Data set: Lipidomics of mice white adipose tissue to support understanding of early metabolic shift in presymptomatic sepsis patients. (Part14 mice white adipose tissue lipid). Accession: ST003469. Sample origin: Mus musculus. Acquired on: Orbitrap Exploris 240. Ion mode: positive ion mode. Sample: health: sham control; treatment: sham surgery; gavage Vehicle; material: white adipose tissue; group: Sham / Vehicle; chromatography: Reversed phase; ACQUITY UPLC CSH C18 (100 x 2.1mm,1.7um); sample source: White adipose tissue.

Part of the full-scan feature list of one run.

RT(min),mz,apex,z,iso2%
6.88,641.475,3.1e6,1,-
6.88,664.552,3.0e6,1,-
6.88,724.624,2.5e6,1,13
6.88,678.569,1.8e6,1,-
6.88,510.488,1.3e6,1,-
6.88,629.566,1.2e6,1,13
6.88,729.580,1.1e6,1,15
6.88,480.441,1.1e6,1,-
6.88,482.457,8.2e5,1,-
6.89,522.488,3.7e6,1,-
6.89,603.402,1.2e6,1,-
6.90,587.429,1.6e6,1,-
6.91,460.423,1.7e6,-,-
6.92,582.473,6.5e6,1,-
6.92,536.504,1.9e6,-,-
6.92,551.523,1.4e6,1,-
6.93,700.550,8.7e5,-,-
6.94,564.463,3.5e6,1,-
6.94,792.591,1.1e6,-,-
6.95,561.449,4.2e6,1,-
6.95,563.465,2.9e6,-,-
6.95,556.494,2.2e6,1,-
6.95,569.418,9.5e5,1,-
6.95,577.423,9.2e5,1,-
6.95,598.540,8.4e5,1,-
6.96,313.274,4.6e6,1,-
6.96,584.525,1.9e6,1,-
6.96,539.467,1.1e6,1,-
6.96,586.541,1.1e6,1,-
6.98,666.567,2.6e6,1,-
6.98,612.556,1.7e6,1,-
6.98,776.580,9.2e5,1,-
6.99,694.598,5.0e6,1,14
6.99,643.491,3.9e6,1,12
7.00,659.464,1.4e6,1,14
7.00,425.399,9.6e5,1,-
7.01,592.494,5.1e6,1,8
7.01,421.404,1.4e6,1,-
7.01,702.541,1.1e6,1,-
7.02,597.449,1.6e6,1,9
7.02,461.397,9.5e5,1,-
7.02,239.237,7.6e5,-,-
7.02,613.423,7.5e5,1,-
7.03,625.444,5.9e6,1,11
7.03,648.520,5.4e6,1,-
7.03,676.552,5.4e6,1,-
7.03,641.418,4.1e6,1,13
7.03,836.544,3.3e6,1,17
7.04,662.536,2.5e6,1,-
7.05,858.599,1.1e6,-,-
7.05,594.473,1.1e6,-,-
7.06,678.542,1.1e6,-,-
7.08,714.507,2.1e6,1,14
7.08,703.491,1.2e6,1,-
7.09,698.536,4.3e6,1,-
7.09,372.311,1.8e6,1,-
7.09,660.520,1.3e6,1,-
7.09,754.601,1.2e6,1,-
7.09,679.490,9.7e5,1,-
7.09,730.599,9.7e5,1,-
7.09,576.498,9.2e5,1,-
7.09,726.567,8.1e5,1,-
7.09,623.464,7.8e5,1,-
7.10,674.535,2.5e6,1,-
7.10,618.509,1.7e6,1,-
7.11,646.479,1.5e6,1,-
7.12,672.496,4.1e6,1,-
7.12,752.560,2.6e6,1,-
7.12,816.505,1.4e6,-,-
7.12,654.565,1.3e6,1,-
7.13,528.499,4.8e6,1,-
7.13,203.086,1.3e6,-,-
7.13,437.399,9.4e5,-,-
7.13,534.489,8.7e5,1,-
7.13,751.529,8.6e5,2,-
7.14,770.510,3.8e6,1,15
7.14,1464.100,3.6e6,1,48
7.14,203.081,8.9e5,-,-
7.15,734.516,3.2e6,1,14
7.15,667.175,1.6e6,-,-
7.15,742.573,1.2e6,1,-
7.15,550.482,1.2e6,1,-
7.15,668.179,1.2e6,-,-
7.16,772.291,2.9e6,1,58
7.16,610.505,2.3e6,-,-
7.16,587.429,1.7e6,1,-
7.16,800.322,9.3e5,1,47
7.16,786.311,9.1e5,1,61
7.16,669.178,8.8e5,-,-
7.16,791.247,8.6e5,1,-
7.17,655.490,1.7e6,1,-
7.17,603.402,1.4e6,1,-
7.18,657.507,2.9e6,1,14
7.18,760.199,2.2e6,1,50
7.18,706.598,1.9e6,-,-
7.18,587.465,1.9e6,-,-
7.18,673.476,1.1e6,1,-
7.18,790.249,9.0e5,-,-
7.19,508.472,3.9e6,1,-
7.19,652.551,3.7e6,1,-
7.19,564.535,1.2e6,1,-
7.19,513.429,1.0e6,1,-
7.19,589.478,7.5e5,1,-
7.21,582.509,2.4e6,1,16
7.21,708.612,2.0e6,1,-
7.21,339.289,2.0e6,1,-
7.21,652.515,7.4e5,-,-
7.22,680.583,2.4e6,1,-
7.22,536.504,1.5e6,1,-
7.22,610.541,1.2e6,1,-
7.22,461.397,1.2e6,1,-
7.22,484.473,1.2e6,1,-
7.22,588.466,9.9e5,-,-
7.22,638.572,9.4e5,1,-
7.23,421.404,2.7e6,1,-
7.23,456.441,1.6e6,1,-
7.23,909.545,9.2e5,1,-
7.23,550.518,7.9e5,-,-
7.24,477.430,1.3e6,1,-
7.24,612.520,1.0e6,1,-
7.24,491.446,7.3e5,1,-
7.25,770.569,3.4e6,1,-
7.25,887.563,2.6e6,1,-
7.25,627.536,1.9e6,1,-
7.25,447.420,1.2e6,1,-
7.25,459.419,8.2e5,1,-
7.26,439.415,2.0e6,-,-
7.26,740.522,1.8e6,1,-
7.27,538.447,8.0e5,1,-
7.27,705.562,7.3e5,-,-
7.28,202.078,6.5e6,-,-
7.28,820.525,5.2e6,1,22
7.28,554.513,9.9e5,1,-
7.28,783.695,7.8e5,-,-
7.28,872.538,7.4e5,1,-
7.29,866.525,1.4e6,1,-
7.29,410.761,1.1e6,2,-
7.29,703.572,1.0e6,-,-
7.29,801.544,8.8e5,2,-
7.29,780.592,8.0e5,1,-
7.29,1185.344,7.8e5,-,-
7.30,793.558,9.8e5,2,-
7.31,674.536,4.0e6,1,-
7.31,762.530,1.8e6,1,-
7.31,730.601,1.2e6,1,-
7.31,649.524,9.5e5,-,-
7.31,790.574,8.0e5,-,-
7.31,679.490,7.5e5,-,-
7.33,796.527,1.1e6,1,-
7.35,522.488,2.7e6,1,-
7.35,781.554,2.4e6,-,-
7.35,540.498,1.8e6,1,-
7.35,562.480,1.2e6,1,-
7.35,224.128,1.1e6,-,-
7.36,722.512,6.4e6,1,-
7.36,698.538,2.4e6,1,-
7.36,748.527,1.5e6,-,-
7.36,740.558,1.3e6,1,-
7.36,754.600,9.1e5,1,-
7.36,299.222,7.6e5,-,-
7.37,526.448,1.6e6,-,-
7.37,531.403,8.0e5,-,-
7.38,655.491,4.2e6,1,-
7.38,678.567,3.2e6,1,-
7.38,758.660,7.9e5,-,-
7.38,589.480,7.8e5,1,-
7.39,671.465,1.7e6,1,-
7.40,620.489,1.6e6,1,-
7.40,554.478,1.5e6,1,-
7.40,749.532,9.1e5,-,-
7.41,587.428,4.1e6,1,7
7.41,603.402,2.3e6,1,15
7.41,624.520,2.1e6,1,-
7.41,710.513,1.9e6,1,-
7.41,610.482,1.3e6,1,-
7.41,598.505,1.0e6,-,-
7.42,610.507,3.0e6,1,-
7.42,483.441,2.2e6,1,-
7.44,505.423,1.3e6,1,-
7.44,812.618,7.6e5,1,-
7.46,704.556,2.3e6,-,-
7.46,652.514,1.1e6,1,-
7.46,728.556,9.5e5,1,-
7.46,754.575,8.4e5,1,-
7.49,908.293,4.7e6,1,71
7.49,816.263,2.4e6,1,71
7.50,857.185,1.9e6,1,70
7.51,817.194,3.2e6,1,63
7.51,894.278,2.3e6,1,78
7.51,820.584,2.2e6,1,-
7.51,659.523,1.7e6,1,14
7.51,873.160,1.6e6,1,69
7.51,580.494,1.2e6,1,-
7.51,878.243,9.6e5,1,-
7.51,686.219,9.6e5,1,46
7.51,518.493,7.4e5,1,-
7.51,788.233,7.3e5,1,53
7.52,836.199,2.4e6,1,71
7.52,830.567,2.0e6,1,-
7.52,536.504,1.4e6,1,-
7.52,675.494,1.0e6,1,-
7.52,912.291,1.0e6,-,-
7.53,682.596,1.6e6,1,-
7.53,864.229,7.9e5,1,96
7.55,456.441,1.3e6,1,-
7.57,812.545,3.1e6,1,15
7.57,720.553,2.9e6,1,20
7.58,505.387,7.6e5,1,-
7.59,766.572,2.2e6,1,-
7.59,681.586,2.2e6,-,-
7.59,796.525,2.2e6,1,18
7.59,698.512,2.1e6,1,12
7.59,842.522,9.7e5,-,-
7.59,759.502,9.6e5,-,-
7.60,660.496,1.4e6,1,16
7.61,657.506,6.7e6,1,-
7.61,673.479,2.9e6,1,-
7.61,694.600,2.5e6,1,-
7.61,797.162,1.0e6,-,-
7.61,820.277,8.4e5,1,-
7.61,397.331,7.8e5,1,-
7.62,680.582,5.8e6,-,-
7.62,804.264,4.1e6,1,55
7.63,670.156,1.8e6,-,-
7.64,736.585,6.2e6,1,14
7.64,669.155,2.3e6,-,-
7.64,582.473,1.6e6,1,-
7.64,671.153,1.3e6,1,23
7.64,819.282,1.2e6,-,-
7.64,781.187,1.1e6,1,59
7.64,679.492,9.7e5,-,-
7.65,798.162,7.7e5,-,-
7.65,702.568,7.7e5,-,-
7.65,799.162,7.3e5,-,-
7.66,730.602,9.5e5,1,-
7.66,838.560,8.2e5,1,-
7.67,678.567,4.7e6,1,-
7.67,674.536,3.5e6,1,-
7.67,671.465,3.4e6,1,-
7.67,692.585,2.6e6,1,-
7.68,690.507,4.9e6,1,9
7.68,540.464,8.8e5,-,-
7.68,379.284,7.7e5,1,-
7.71,483.441,1.3e6,1,-
7.71,517.423,8.3e5,-,-
7.72,313.274,8.1e5,-,-
7.73,710.512,3.9e6,1,15
7.73,564.463,1.8e6,1,-
7.73,505.423,1.0e6,1,-
7.73,633.449,7.6e5,1,-
7.74,612.520,4.6e6,1,11
7.74,617.475,3.4e6,1,10
7.74,482.457,9.5e5,-,-
7.74,411.383,7.5e5,1,-
7.75,668.583,1.5e6,1,-
7.76,640.551,2.0e6,1,11
7.76,610.505,1.6e6,1,-
7.76,615.460,1.1e6,1,-
7.76,717.592,8.0e5,1,23
7.76,588.498,7.2e5,1,-
7.77,510.488,1.1e6,1,-
7.78,462.439,2.1e6,1,-
7.78,465.430,2.0e6,1,-
7.78,524.504,1.9e6,1,-
7.78,598.505,1.8e6,1,-
7.78,655.569,1.5e6,1,-
7.78,496.472,1.5e6,1,-
7.78,538.519,1.3e6,-,-
7.79,430.380,1.2e6,1,-
7.79,626.535,1.1e6,1,-
7.79,728.266,1.0e6,-,-
7.79,429.373,9.5e5,-,-
7.79,729.267,8.2e5,-,-
7.82,461.435,6.1e6,-,-
7.82,586.483,3.7e6,1,-
7.82,385.274,1.4e6,1,-
7.83,806.567,3.4e6,1,-
7.83,820.585,1.9e6,1,20
7.83,788.544,1.5e6,1,-
7.83,682.594,1.5e6,-,-
7.83,607.413,1.2e6,1,-
7.83,762.599,9.3e5,1,-
7.83,591.438,7.9e5,1,-
7.84,673.480,4.4e6,1,16
7.84,694.600,4.0e6,1,13
7.84,834.600,2.8e6,1,17
7.84,852.230,1.8e6,1,75
7.84,397.331,9.7e5,1,-
7.85,762.503,9.3e5,1,-
7.86,666.566,8.1e5,1,-
7.86,880.261,7.9e5,-,-
7.87,662.536,2.4e6,1,-
7.87,676.551,1.3e6,-,-
7.87,700.552,8.2e5,1,-
7.88,634.504,5.8e6,1,-
7.88,639.460,2.2e6,1,14
7.88,608.489,8.3e5,1,-
7.89,655.434,1.4e6,1,16
7.93,447.420,1.1e6,1,-
7.93,702.567,7.4e5,-,-
7.94,810.600,4.2e6,1,15
7.94,501.428,1.8e6,1,-
7.94,748.528,1.7e6,1,-
7.94,706.598,1.5e6,1,-
7.94,547.469,8.4e5,1,-
7.94,730.600,8.1e5,1,-
7.94,536.504,7.3e5,-,-
7.95,674.536,2.1e6,1,-
7.95,655.490,8.7e5,1,-
7.96,650.535,3.7e6,1,-
7.96,768.589,2.4e6,1,-
7.97,601.444,2.3e6,1,-
7.98,792.590,5.3e6,1,-
7.99,479.446,4.5e6,1,-
7.99,889.232,3.1e6,-,-
7.99,624.520,3.1e6,1,-
7.99,815.215,2.6e6,1,-
7.99,626.478,2.4e6,1,10
7.99,965.296,1.7e6,-,-
7.99,617.418,1.3e6,-,-
7.99,949.195,1.2e6,1,-
7.99,932.217,8.6e5,1,-
7.99,587.486,7.7e5,-,-
7.99,360.029,7.5e5,-,-
8.00,371.101,1.2e6,-,-
8.01,699.515,1.4e6,-,-
8.01,308.026,9.5e5,-,-
8.01,746.174,9.2e5,-,-
8.01,939.286,9.0e5,-,-
8.01,938.286,8.9e5,-,-
8.02,890.234,3.3e6,1,44
8.02,299.062,2.1e6,1,-
8.02,817.213,1.5e6,1,-
8.02,925.427,1.4e6,-,-
8.02,225.043,9.3e5,-,-
8.02,445.120,8.0e5,-,-
8.03,780.551,6.3e6,1,-
8.03,966.316,6.0e6,1,75
8.03,925.149,3.9e6,1,49
8.03,945.198,3.8e6,1,77
8.03,743.175,3.2e6,-,-
8.03,359.029,2.9e6,-,-
8.03,268.978,1.6e6,-,-
8.03,925.114,1.4e6,1,-
8.03,762.581,1.3e6,-,-
8.03,643.490,1.2e6,-,-
8.03,285.010,1.2e6,-,-
8.03,833.225,1.2e6,1,81
8.03,429.089,1.0e6,-,-
8.03,231.071,9.8e5,-,-
8.04,925.173,4.0e6,1,40
8.04,355.070,3.1e6,1,22
8.04,744.176,2.5e6,-,-
8.04,745.175,2.3e6,-,-
8.04,985.331,2.3e6,1,-
8.04,203.086,2.2e6,-,-
8.04,796.526,1.6e6,1,-
8.04,951.283,1.2e6,-,-
8.04,971.313,1.1e6,-,-
8.04,842.522,8.9e5,1,-
8.04,231.321,7.7e5,-,-
8.06,698.512,3.9e6,-,-
8.06,638.536,2.2e6,1,-
8.06,526.447,1.4e6,1,-
8.06,653.125,1.3e6,1,-
8.06,940.286,8.2e5,-,-
8.06,398.762,7.2e5,-,-
8.07,489.430,1.0e6,-,-
8.07,738.540,7.7e5,-,-
8.08,791.571,7.9e5,-,-
8.09,554.514,1.1e6,-,-
8.09,568.485,9.7e5,-,-
8.10,587.407,1.4e6,-,-
8.10,608.524,7.5e5,-,-
8.11,752.607,5.8e6,-,-
8.11,775.595,2.2e6,1,-
8.11,311.258,1.3e6,1,-
8.12,567.481,4.3e6,-,-
8.12,571.434,2.3e6,-,-
8.12,770.569,1.3e6,-,-
8.13,657.506,1.9e6,1,-
8.14,768.546,2.3e6,-,-
8.14,608.489,1.1e6,1,-
8.14,673.480,9.3e5,1,-
8.14,818.607,8.2e5,-,-
8.14,745.151,8.2e5,1,63
8.15,636.520,3.4e6,1,-
8.15,708.614,2.9e6,1,-
8.15,857.185,2.5e6,1,67
8.15,873.160,1.7e6,1,76
8.15,641.476,1.3e6,1,-
8.16,817.193,3.2e6,1,76
8.16,894.278,1.9e6,1,77
8.16,686.511,1.2e6,1,-
8.17,880.262,6.2e6,1,70
8.17,594.510,1.6e6,1,-
8.17,500.468,7.6e5,-,-
8.19,522.488,9.4e5,-,-
8.21,463.413,1.3e6,-,-
8.21,806.567,1.2e6,1,-
